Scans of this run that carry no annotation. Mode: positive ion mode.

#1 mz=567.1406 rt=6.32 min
243.968:33,244.973:6,245.964:4,
258.990:9,273.025:5,277.002:54,
278.006:6,278.999:7,291.145:100,
292.148:17,295.007:8,565.125:6,
567.140:57

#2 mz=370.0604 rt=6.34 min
110.060:56,171.029:7,199.024:40,
200.027:5,211.996:28,213.002:8,
214.011:5,227.019:21,245.984:16,
261.007:100,262.010:14,263.004:10,
370.064:9

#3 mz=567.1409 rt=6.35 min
123.067:6,243.968:35,244.973:7,
258.992:7,261.978:7,277.002:60,
278.004:7,278.998:7,291.145:100,
292.148:12,565.128:5,567.139:48

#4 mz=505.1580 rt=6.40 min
123.066:8,181.032:7,215.019:10,
261.098:4,291.145:100,292.148:14,
503.142:5,505.157:8

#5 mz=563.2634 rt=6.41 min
243.968:5,277.002:9,291.145:15,
299.072:7,317.085:12,317.138:6,
335.096:6,340.139:6,345.184:16,
373.162:8,382.168:100,382.669:38,
383.169:19,563.260:6

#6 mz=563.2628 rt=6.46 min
277.002:6,291.145:9,299.074:8,
317.084:12,317.137:8,335.095:4,
340.140:8,345.185:19,373.164:9,
382.168:100,382.670:36,383.169:19,
383.669:6,563.262:6

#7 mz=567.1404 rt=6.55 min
120.081:5,123.066:5,243.968:40,
244.973:6,245.965:5,258.991:5,
277.002:59,278.004:6,278.998:6,
291.145:100,292.147:15,295.144:7,
565.124:6,567.139:53

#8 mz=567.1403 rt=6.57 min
123.067:5,243.968:39,244.973:6,
258.992:8,277.002:58,278.005:7,
278.998:6,291.145:100,292.148:14,
567.140:53

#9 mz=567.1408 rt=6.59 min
123.067:5,243.968:34,244.972:5,
258.992:6,261.978:6,277.002:53,
278.005:7,278.999:5,291.145:100,
292.148:15,567.139:59

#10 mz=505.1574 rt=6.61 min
123.066:8,181.032:8,181.086:6,
215.020:13,291.146:100,292.149:14,
317.054:6,503.142:18,505.153:10

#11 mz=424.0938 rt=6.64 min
164.093:100,165.096:9,199.025:10,
211.996:7,227.019:8,261.008:16,
424.094:7

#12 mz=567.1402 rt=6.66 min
123.067:5,243.968:40,244.972:6,
258.992:8,261.979:6,277.002:61,
278.005:7,278.998:6,291.145:100,
292.148:15,567.140:47

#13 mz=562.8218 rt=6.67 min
171.148:5,243.968:22,258.991:10,
277.002:85,291.145:100,344.182:9

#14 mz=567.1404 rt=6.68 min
123.066:5,243.968:43,244.972:7,
245.964:4,258.992:8,261.979:6,
277.002:65,278.005:7,278.998:6,
291.145:100,292.148:15,567.140:48

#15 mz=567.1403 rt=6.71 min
123.066:5,243.968:42,244.972:6,
258.991:8,261.978:6,277.002:65,
278.005:7,278.999:6,291.145:100,
292.148:14,567.140:42

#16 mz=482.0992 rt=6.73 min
177.077:100,178.080:10,211.144:12,
261.007:5,361.044:6,375.058:5,
423.061:30,424.065:7,482.099:12

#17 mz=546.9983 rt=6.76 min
199.025:19,211.996:8,227.018:17,
231.992:29,245.985:8,261.007:25,
274.002:100,275.005:12,275.999:10,
291.145:65,363.041:4,474.141:5,
501.072:6,531.119:8

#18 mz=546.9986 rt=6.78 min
123.067:9,181.086:11,199.025:29,
211.996:15,227.019:30,231.992:20,
245.984:11,261.007:45,274.003:78,
275.004:9,291.145:100,363.040:9,
501.073:15,531.119:17

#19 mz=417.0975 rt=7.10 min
252.013:5,261.008:5,269.043:7,
286.003:6,301.026:6,323.088:8,
325.013:19,341.045:7,357.040:11,
371.093:7,417.097:100

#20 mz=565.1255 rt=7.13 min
259.119:12,275.114:9,277.003:8,
290.137:17,291.146:15,359.120:7,
415.143:17,416.148:5,443.137:5,
475.110:37,476.114:8,489.125:23,
490.131:8,565.123:100

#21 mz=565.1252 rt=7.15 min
259.119:8,259.240:5,275.115:8,
290.137:20,291.144:9,399.111:7,
415.143:16,442.129:4,447.117:6,
475.110:35,476.111:8,489.126:28,
490.130:7,565.124:100

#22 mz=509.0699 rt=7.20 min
401.045:6,415.057:5,416.067:6,
433.016:15,448.040:5,463.062:21,
464.066:5,479.022:16,509.069:100

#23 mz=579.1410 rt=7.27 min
181.086:9,261.008:5,291.146:13,
499.109:21,501.069:6,517.068:23,
547.113:30,548.117:8,579.140:100

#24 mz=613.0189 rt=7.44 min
199.025:8,227.021:12,261.007:100,
262.010:11,263.003:10,289.002:54,
290.006:8,291.000:5,307.013:9

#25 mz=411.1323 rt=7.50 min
123.066:15,230.116:6,245.103:8,
261.098:12,275.113:10,291.145:100,
292.148:16,335.110:8

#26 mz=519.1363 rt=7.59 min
123.067:32,180.996:27,181.086:9,
199.006:7,201.004:83,202.006:12,
229.001:10,261.097:10,275.114:7,
291.145:97,292.147:15,317.052:10,
517.158:7,519.136:100

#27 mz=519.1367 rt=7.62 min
123.066:33,180.996:20,181.086:6,
199.006:6,201.004:81,202.006:6,
228.998:11,230.117:5,245.103:5,
261.099:8,275.113:7,291.145:100,
292.148:13,519.136:81

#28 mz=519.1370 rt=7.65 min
123.066:29,180.995:24,181.087:6,
199.006:8,201.004:83,202.006:7,
203.000:5,228.999:12,245.102:7,
261.098:7,275.113:8,291.145:100,
292.147:13,519.136:86

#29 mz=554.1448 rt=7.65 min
123.066:10,199.025:21,201.020:16,
213.000:8,227.019:17,229.015:13,
261.007:21,262.009:16,263.003:30,
291.145:100,292.147:56,293.151:10,
552.141:36,554.142:10

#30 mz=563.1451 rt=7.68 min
181.086:81,182.089:8,229.157:6,
232.097:14,300.030:12,332.993:5,
363.040:70,364.043:13,365.037:8,
531.118:7,563.144:100

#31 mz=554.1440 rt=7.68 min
199.025:20,200.028:10,201.020:14,
227.019:18,228.023:11,229.016:10,
261.008:16,262.010:17,263.003:30,
291.145:100,292.148:57,293.151:10,
552.140:39,554.143:11

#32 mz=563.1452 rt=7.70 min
181.086:89,182.090:9,232.096:15,
300.029:15,332.995:5,363.040:71,
364.044:15,365.037:9,531.117:12,
563.144:100

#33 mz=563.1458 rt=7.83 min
181.086:100,182.089:9,232.097:16,
300.029:17,332.994:5,363.040:86,
364.043:17,365.037:9,531.119:11,
563.145:76

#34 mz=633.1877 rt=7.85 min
181.086:55,182.089:4,232.097:11,
300.030:10,363.040:38,364.043:7,
365.041:5,473.132:8,474.139:19,
521.134:12,531.118:15,532.122:5,
549.127:15,633.186:100

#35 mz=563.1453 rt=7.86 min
181.085:100,182.089:9,232.096:18,
300.029:18,332.993:5,363.040:91,
364.043:18,365.036:9,531.118:11,
533.105:4,563.144:82

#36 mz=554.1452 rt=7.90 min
123.066:14,199.025:35,200.028:14,
201.022:25,211.996:14,227.019:25,
229.017:19,261.007:27,262.011:21,
263.003:39,291.145:100,292.149:56,
552.146:47,554.145:19

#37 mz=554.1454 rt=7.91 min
123.067:13,199.025:28,200.027:16,
201.021:22,227.020:23,228.023:13,
229.016:19,261.007:30,262.010:16,
263.003:32,291.145:100,292.148:61,
552.146:46,554.142:15

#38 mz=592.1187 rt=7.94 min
123.067:6,235.011:6,254.982:5,
267.992:29,268.995:5,286.956:100,
287.959:12,288.953:14,291.145:55,
292.148:8,301.979:19,303.147:12,
315.144:11,592.116:95

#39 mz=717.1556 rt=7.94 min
291.145:4,428.151:6,441.123:18,
442.122:4,455.139:44,456.145:12,
457.145:6,475.149:10,503.141:67,
504.144:20,505.143:5,715.226:4,
717.153:100

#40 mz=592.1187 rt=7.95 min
123.066:5,235.013:6,267.992:27,
268.996:6,286.956:96,287.960:12,
288.952:12,291.145:52,292.149:7,
301.979:23,303.146:10,303.977:4,
315.146:12,592.117:100

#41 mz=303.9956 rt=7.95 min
203.002:15,207.988:10,208.996:12,
230.997:26,240.968:12,241.975:14,
243.969:20,255.993:13,257.000:21,
258.992:21,273.949:24,286.987:33,
288.974:11,303.995:100

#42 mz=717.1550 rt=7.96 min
291.144:4,428.152:5,441.123:17,
442.124:5,455.138:44,456.143:15,
457.149:4,475.148:10,503.142:75,
504.146:21,505.140:7,715.223:5,
717.155:100

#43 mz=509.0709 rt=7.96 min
247.143:5,261.007:7,415.061:10,
416.067:9,429.075:12,430.085:25,
433.018:5,448.042:8,463.064:52,
464.069:10,479.022:7,509.068:100

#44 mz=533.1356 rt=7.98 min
439.125:4,457.082:7,458.088:2,
472.106:2,475.093:2,485.130:12,
486.134:2,499.092:3,503.087:22,
504.090:8,505.086:3,517.103:7,
518.108:4,533.134:100

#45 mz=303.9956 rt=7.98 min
203.001:12,207.988:10,208.997:11,
230.997:32,240.968:9,241.976:12,
243.968:21,255.992:11,256.999:18,
258.992:26,273.949:23,286.987:38,
288.972:11,303.995:100

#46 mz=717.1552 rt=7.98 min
291.147:5,441.123:16,455.138:37,
456.143:14,475.146:10,503.141:59,
504.145:17,717.153:100

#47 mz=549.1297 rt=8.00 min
230.997:10,341.125:5,441.107:6,
455.137:6,469.100:10,470.098:5,
473.078:9,487.110:7,501.073:20,
502.076:5,517.068:5,531.120:16,
547.114:15,549.129:100

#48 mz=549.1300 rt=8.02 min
230.997:7,441.106:6,455.136:6,
469.100:10,470.098:5,473.078:8,
487.109:6,501.073:20,502.075:5,
517.068:5,531.119:16,532.122:4,
547.114:15,549.129:100

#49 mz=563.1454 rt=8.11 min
181.086:58,182.089:7,232.097:13,
300.029:14,332.993:5,348.017:3,
363.040:69,364.043:15,365.037:9,
517.103:3,531.119:14,532.122:4,
533.104:4,563.145:100

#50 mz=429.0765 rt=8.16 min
169.076:100,170.079:11,171.029:5,
199.024:38,211.996:23,213.002:6,
214.011:5,227.020:24,245.983:16,
261.007:62,262.010:7,263.003:5,
429.076:28

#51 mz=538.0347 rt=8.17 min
199.024:31,211.995:12,213.003:5,
227.019:28,228.023:4,245.984:11,
261.007:100,262.010:10,263.004:11,
278.033:6,538.033:15

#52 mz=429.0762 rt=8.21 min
169.076:100,170.079:12,171.029:4,
199.025:46,200.028:5,211.996:26,
213.002:9,214.011:6,227.020:30,
245.984:20,261.007:55,262.010:8,
263.003:5,429.076:25

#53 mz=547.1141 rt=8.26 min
230.998:7,291.146:8,434.159:24,
435.162:7,467.138:90,468.142:19,
473.076:5,485.095:9,499.112:5,
500.119:19,501.071:11,517.067:5,
531.119:7,547.114:100

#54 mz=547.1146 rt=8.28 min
230.996:5,261.008:5,291.145:6,
434.160:26,435.162:9,437.091:4,
467.140:83,468.143:20,485.095:10,
500.117:13,501.071:6,517.071:4,
531.120:5,547.114:100

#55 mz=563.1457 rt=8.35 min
181.086:100,182.089:10,232.097:15,
281.041:7,300.030:18,332.993:5,
363.040:76,364.043:13,365.039:8,
531.119:8,563.145:68

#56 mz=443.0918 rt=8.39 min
183.092:100,184.095:14,199.025:44,
211.996:27,213.001:8,227.019:26,
245.983:21,261.007:67,262.009:5,
263.004:8,443.091:13

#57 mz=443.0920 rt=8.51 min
171.029:4,183.091:100,184.095:13,
199.024:44,211.996:25,213.002:8,
214.011:7,227.019:29,245.984:19,
261.007:65,262.011:7,263.003:4,
443.091:13

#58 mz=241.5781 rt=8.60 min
91.054:22,98.975:26,112.991:15,
119.049:100,120.052:9,124.991:5,
203.024:12

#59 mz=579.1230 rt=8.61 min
181.086:8,363.040:8,499.148:21,
500.150:5,517.103:100,518.106:28,
519.102:13,532.127:9,579.122:87

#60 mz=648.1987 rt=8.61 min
181.086:27,199.024:11,227.019:15,
261.006:38,363.039:19,474.135:11,
499.147:9,501.128:10,517.103:43,
518.107:14,519.107:9,531.119:19,
532.125:13,648.197:100

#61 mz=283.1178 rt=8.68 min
91.054:12,119.049:100,120.052:11,
283.117:5

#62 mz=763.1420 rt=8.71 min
291.145:4,441.123:13,455.139:74,
456.143:20,457.143:7,469.152:4,
475.145:8,485.131:4,503.141:59,
504.144:15,505.144:6,763.141:100

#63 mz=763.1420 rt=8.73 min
261.008:4,291.146:5,428.151:4,
441.122:9,455.138:65,456.142:21,
457.144:5,475.147:6,485.132:3,
503.142:50,504.145:15,505.141:4,
763.141:100

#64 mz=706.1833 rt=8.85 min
181.086:66,182.088:9,232.097:15,
300.029:14,363.040:46,364.042:10,
365.038:5,501.072:6,531.119:63,
532.122:22,533.115:8,706.181:100

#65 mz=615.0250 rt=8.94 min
199.024:23,227.019:18,261.007:37,
279.026:20,280.033:52,307.021:37,
308.027:17,327.030:18,338.993:24,
354.017:20,355.024:100,356.026:17,
357.022:11,615.023:54

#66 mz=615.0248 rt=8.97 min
199.025:19,227.020:18,261.007:38,
279.027:20,280.034:54,307.021:38,
308.026:17,327.030:18,338.993:21,
339.998:9,354.016:18,355.024:100,
356.027:20,615.023:49

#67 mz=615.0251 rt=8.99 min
199.025:20,227.020:23,261.007:35,
279.026:19,280.033:46,307.021:31,
308.027:18,327.030:17,338.993:26,
354.017:22,355.024:100,356.027:17,
357.022:13,615.024:51

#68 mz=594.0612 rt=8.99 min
199.025:33,211.996:8,213.005:5,
227.020:32,228.023:4,245.984:12,
261.007:100,262.010:12,263.004:10,
334.060:24,335.063:4,594.059:16

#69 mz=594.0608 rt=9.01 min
199.025:29,211.995:9,213.004:4,
227.019:29,228.022:4,245.984:9,
261.007:100,262.010:11,263.003:11,
334.060:25,594.060:17

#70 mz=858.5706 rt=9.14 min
312.159:39,313.162:5,330.169:29,
348.180:10,384.204:7,397.212:14,
468.297:6,512.311:43,513.315:10,
555.366:25,556.368:7,585.363:100,
586.366:29,587.369:5

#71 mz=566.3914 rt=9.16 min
95.034:5,157.146:10,179.127:24,
211.117:13,223.141:24,227.211:5,
244.214:35,245.218:5,266.196:10,
296.194:100,297.197:9,312.159:6,
330.169:4,555.364:4

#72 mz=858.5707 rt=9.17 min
312.159:41,313.162:6,330.169:29,
348.180:9,384.204:7,397.211:14,
399.227:6,468.297:6,512.311:43,
513.314:10,555.365:25,556.369:7,
585.363:100,586.367:31

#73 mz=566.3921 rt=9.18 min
95.034:5,157.145:11,179.127:23,
211.117:13,223.141:21,227.211:5,
244.214:32,266.196:11,296.194:100,
297.197:9,312.159:6,330.169:4,
555.364:4

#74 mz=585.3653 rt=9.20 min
211.076:9,216.123:19,282.161:25,
283.168:13,300.173:13,311.216:10,
312.161:82,313.163:13,314.152:10,
330.169:49,348.180:25,555.364:100,
556.369:25,585.358:31

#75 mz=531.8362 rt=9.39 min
395.233:100,395.734:49,396.237:10,
404.239:49,404.740:26,405.241:8

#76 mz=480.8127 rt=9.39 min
86.096:8,157.147:14,208.108:17,
212.200:10,217.115:61,244.214:38,
313.203:100,313.706:36,314.203:11,
322.209:9,344.210:48,344.711:12,
414.207:33,432.216:17

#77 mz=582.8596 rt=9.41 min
376.260:4,395.232:100,395.734:44,
396.235:11,404.238:53,404.740:24,
405.241:8,581.128:4,582.858:65

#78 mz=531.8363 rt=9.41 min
395.232:100,395.734:47,396.236:14,
404.238:58,404.740:28,405.241:7

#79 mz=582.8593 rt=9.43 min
234.058:4,376.260:5,395.233:100,
395.734:46,396.235:14,404.238:52,
404.739:25,405.241:7,581.127:5,
582.858:56

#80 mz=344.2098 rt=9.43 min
208.108:13,209.100:9,212.200:7,
217.113:48,226.117:9,294.045:7,
295.053:17,313.010:24,313.203:100,
313.705:47,314.209:7,328.034:37,
329.036:11,330.149:8

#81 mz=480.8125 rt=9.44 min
157.146:12,208.108:16,217.114:61,
244.215:42,313.203:100,313.706:33,
314.206:11,344.210:37,344.712:18,
353.216:12,414.208:21,432.217:20

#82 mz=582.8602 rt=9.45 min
234.059:4,376.258:5,395.233:100,
395.735:44,396.237:12,404.239:47,
404.741:23,405.242:6,447.063:4,
581.127:5,582.859:48

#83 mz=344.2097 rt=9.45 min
208.108:22,209.100:7,217.113:45,
294.045:13,295.055:27,313.010:41,
313.204:100,313.705:38,314.207:8,
322.208:12,328.034:60,329.037:14,
330.030:8,330.149:10

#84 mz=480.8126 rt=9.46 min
157.145:20,208.108:15,212.202:14,
217.114:54,244.215:32,313.204:100,
313.706:34,344.209:36,344.711:21,
414.206:24,432.215:17

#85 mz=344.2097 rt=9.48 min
208.108:15,212.200:11,217.114:49,
226.118:8,294.046:17,295.054:31,
313.010:48,313.204:100,313.705:49,
314.013:9,328.033:62,329.035:12,
330.033:10,330.149:13

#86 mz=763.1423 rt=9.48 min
181.086:16,199.025:17,211.995:7,
227.020:20,261.008:53,317.053:20,
376.260:29,475.148:36,476.150:11,
485.131:22,503.142:93,504.145:26,
505.142:10,763.142:100

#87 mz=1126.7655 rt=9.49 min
376.260:100,377.263:22,751.512:22,
752.515:10

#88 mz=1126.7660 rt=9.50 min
376.259:100,377.262:23,751.511:20,
752.514:9

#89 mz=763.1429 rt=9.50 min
181.086:14,199.024:17,227.019:19,
261.007:57,317.053:22,376.259:39,
398.241:7,475.146:31,476.150:8,
485.131:20,503.142:83,504.145:27,
505.145:9,763.141:100

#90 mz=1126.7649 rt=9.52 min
376.259:100,377.262:23,751.511:21,
752.514:10

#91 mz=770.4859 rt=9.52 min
376.260:37,377.263:10,393.286:22,
394.288:6,395.233:41,395.735:19,
396.236:5,398.241:100,399.244:17,
404.239:19,404.740:9,582.858:28,
583.360:19,583.861:7

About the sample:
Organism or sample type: Burkholderia
Acquired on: impact
Strain: Burkholderia cenocepacia K56-2
Extract: ethyl acetate
Genotype: hmgA variant
Medium: LB
Project: Burkholderia trimethoprim LB
Tags: Burkholderia, Trimethoprim
